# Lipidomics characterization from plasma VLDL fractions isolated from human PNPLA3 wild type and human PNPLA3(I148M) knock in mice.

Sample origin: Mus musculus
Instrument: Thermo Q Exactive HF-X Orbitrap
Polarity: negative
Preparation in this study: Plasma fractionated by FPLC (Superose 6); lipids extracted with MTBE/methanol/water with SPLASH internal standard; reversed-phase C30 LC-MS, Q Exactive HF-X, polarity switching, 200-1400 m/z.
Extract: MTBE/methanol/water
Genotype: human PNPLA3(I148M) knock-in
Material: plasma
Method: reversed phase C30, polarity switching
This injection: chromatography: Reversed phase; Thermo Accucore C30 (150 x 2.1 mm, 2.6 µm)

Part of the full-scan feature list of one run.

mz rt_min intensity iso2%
346.9975 22.82 2.1e5 -
443.1515 22.82 2.0e5 -
413.0907 22.82 2.0e5 -
455.1518 22.82 1.9e5 -
321.9441 22.82 1.9e5 -
578.8694 22.82 1.9e5 -
537.5261 22.82 1.8e5 -
253.0889 22.82 1.7e5 -
762.6023 22.82 1.6e5 -
551.5418 22.82 1.6e5 -
334.9977 22.82 1.6e5 -
376.9040 22.82 1.5e5 -
444.8921 22.82 1.5e5 -
514.8938 22.82 1.5e5 -
511.4739 22.82 1.5e5 -
208.0493 22.82 1.4e5 -
267.0104 22.82 1.4e5 -
593.5889 22.82 1.3e5 -
301.0769 22.82 1.3e5 -
303.1317 22.82 1.2e5 -
246.1211 22.82 1.1e5 -
361.1486 22.82 1.1e5 -
265.9507 22.82 1.1e5 -
341.1083 22.82 1.1e5 -
323.0361 22.82 1.0e5 -
389.9314 22.82 9.7e4 -
525.9061 22.82 8.8e4 -
458.8952 22.82 8.6e4 -
426.4041 22.82 7.9e4 -
204.9701 22.84 2.0e5 -
483.4426 22.84 2.0e5 -
218.0780 22.84 1.6e5 -
557.9173 22.84 1.5e5 -
241.0945 22.84 1.3e5 -
440.4197 22.84 1.3e5 -
213.0991 22.84 1.3e5 -
507.8763 22.84 1.3e5 -
579.5730 22.84 1.2e5 -
402.8854 22.84 1.1e5 -
538.9604 22.84 1.1e5 -
258.1215 22.84 1.1e5 -
400.1092 22.84 1.1e5 -
567.5373 22.84 1.1e5 -
510.4980 22.84 9.9e4 -
365.1350 22.84 9.5e4 -
807.7807 22.84 7.5e4 -
469.4266 22.84 6.4e4 -
307.1092 22.85 1.4e5 -
727.6002 22.85 1.1e5 -
262.1238 22.85 1.1e5 -
236.9298 22.85 1.1e5 -
298.1162 22.85 9.9e4 -
351.1194 22.85 7.5e4 -
772.9586 22.87 1.8e5 -
735.7251 22.87 1.1e5 -
221.1543 22.87 1.1e5 -
208.0725 22.87 1.0e5 -
854.9613 22.87 9.9e4 -
300.9761 22.87 9.7e4 -
586.8377 22.87 7.9e4 -
504.8776 22.87 7.0e4 -
248.8302 22.88 1.3e5 -
514.4546 22.88 1.1e5 -
249.1184 22.88 1.0e5 -
249.1497 22.88 1.0e5 -
492.8562 22.88 8.6e4 -
429.3572 22.88 7.9e4 -
471.4046 22.90 1.5e5 -
852.9645 22.90 1.3e5 -
269.1401 22.90 9.2e4 -
556.8713 22.91 5.7e4 -
224.8078 22.93 1.5e5 -
472.9361 22.93 1.0e5 -
752.7208 22.93 6.7e4 -
863.8436 22.94 1.1e5 -
297.1534 22.94 9.0e4 -
202.9180 22.94 7.3e4 -
779.7497 22.97 1.3e5 -
594.9639 22.97 1.2e5 -
400.1089 22.97 8.6e4 -
542.4864 22.97 7.6e4 -
458.8949 22.98 1.2e5 -
840.9433 22.98 5.9e4 -
229.0500 23.00 1.1e5 -
358.0869 23.01 9.9e4 -
203.0206 23.03 6.1e4 -
695.6557 23.04 2.0e5 -
798.6073 23.04 1.4e5 -
578.8696 23.04 9.2e4 -
508.2108 23.04 6.2e4 -
606.8491 23.06 8.8e4 -
440.4196 23.06 8.8e4 -
243.0604 23.07 1.2e5 -
570.5175 23.07 9.1e4 -
315.1427 23.07 7.7e4 -
727.6010 23.07 6.9e4 -
644.9610 23.07 6.8e4 -
625.5771 23.10 9.2e4 -
544.9672 23.12 1.2e5 -
348.8698 23.12 9.8e4 -
250.1590 23.12 7.8e4 -
247.7961 23.12 7.8e4 -
402.9853 23.12 7.4e4 -
490.8594 23.12 7.0e4 -
317.9656 23.13 1.0e5 -
237.0879 23.13 9.6e4 -
361.1485 23.13 9.5e4 -
565.5567 23.13 7.6e4 -
344.0910 23.15 1.1e5 -
294.9526 23.15 7.1e4 -
752.7214 23.16 9.8e4 -
303.1319 23.16 7.3e4 -
457.1671 23.16 6.9e4 -
494.9712 23.16 6.8e4 -
248.7298 23.17 1.4e5 -
508.8944 23.17 8.4e4 -
401.9256 23.17 8.2e4 -
586.9037 23.17 8.2e4 -
514.4547 23.19 1.1e5 -
620.8648 23.19 9.7e4 -
264.0951 23.19 9.4e4 -
482.4672 23.19 7.8e4 -
341.1082 23.19 6.7e4 -
635.6357 23.19 6.0e4 -
486.4241 23.19 5.7e4 -
250.9806 23.20 1.7e5 -
262.9893 23.20 9.2e4 -
854.9631 23.22 6.8e4 -
696.6590 23.23 1.3e5 -
510.8825 23.23 1.2e5 -
439.8890 23.23 7.9e4 -
485.1626 23.23 6.4e4 -
668.6276 23.25 1.5e5 -
367.9070 23.25 1.2e5 -
763.6055 23.25 1.0e5 -
383.1187 23.25 7.1e4 -
253.0890 23.26 1.3e5 -
557.5032 23.28 7.7e4 -
402.9847 23.28 6.2e4 -
572.8880 23.29 1.2e5 -
247.0941 23.29 1.1e5 -
325.0341 23.31 8.5e4 -
331.1129 23.31 8.2e4 -
472.9357 23.31 8.1e4 -
258.1216 23.31 7.7e4 -
835.8133 23.31 7.5e4 -
262.0750 23.32 2.1e5 -
348.8697 23.32 1.6e5 -
468.4511 23.32 8.6e4 -
205.0518 23.32 4.8e4 -
542.8553 23.33 8.7e4 -
250.9645 23.33 8.1e4 -
458.8951 23.33 7.8e4 -
239.1293 23.33 6.8e4 -
307.1093 23.35 7.2e4 -
529.4723 23.36 9.0e4 -
439.8892 23.36 8.8e4 -
758.9441 23.36 8.0e4 -
814.6020 23.38 1.7e5 -
852.9639 23.38 1.3e5 -
262.9897 23.38 1.0e5 -
294.1794 23.38 8.7e4 -
779.7496 23.38 8.4e4 -
301.0768 23.38 7.7e4 -
727.6013 23.38 7.2e4 -
446.9063 23.39 9.0e4 -
341.1584 23.39 7.1e4 -
713.6215 23.41 1.1e5 -
276.1037 23.41 9.8e4 -
301.5265 23.41 8.4e4 -
249.2141 23.41 8.4e4 -
285.9675 23.41 7.2e4 -
606.8487 23.42 8.5e4 -
258.1214 23.42 8.3e4 -
308.9164 23.42 7.3e4 -
248.8287 23.44 1.1e5 -
570.5171 23.44 8.7e4 -
594.9638 23.45 1.2e5 -
231.0486 23.47 1.2e5 -
514.4551 23.47 1.0e5 -
267.0106 23.47 8.8e4 -
588.8352 23.47 7.9e4 -
257.1257 23.48 1.3e5 -
466.9449 23.48 9.2e4 -
429.1355 23.48 8.8e4 -
535.9353 23.48 8.2e4 -
208.0495 23.48 6.8e4 -
286.1162 23.50 1.1e5 -
840.9470 23.50 1.0e5 -
891.8740 23.50 9.0e4 -
500.9066 23.50 9.0e4 -
247.7961 23.50 8.7e4 -
724.8746 23.50 8.3e4 -
355.1244 23.50 7.1e4 -
737.5810 23.51 1.1e5 -
262.1238 23.51 1.1e5 -
572.8880 23.51 1.1e5 -
236.1056 23.51 1.0e5 -
304.1267 23.51 9.8e4 -
230.0413 23.52 1.2e5 -
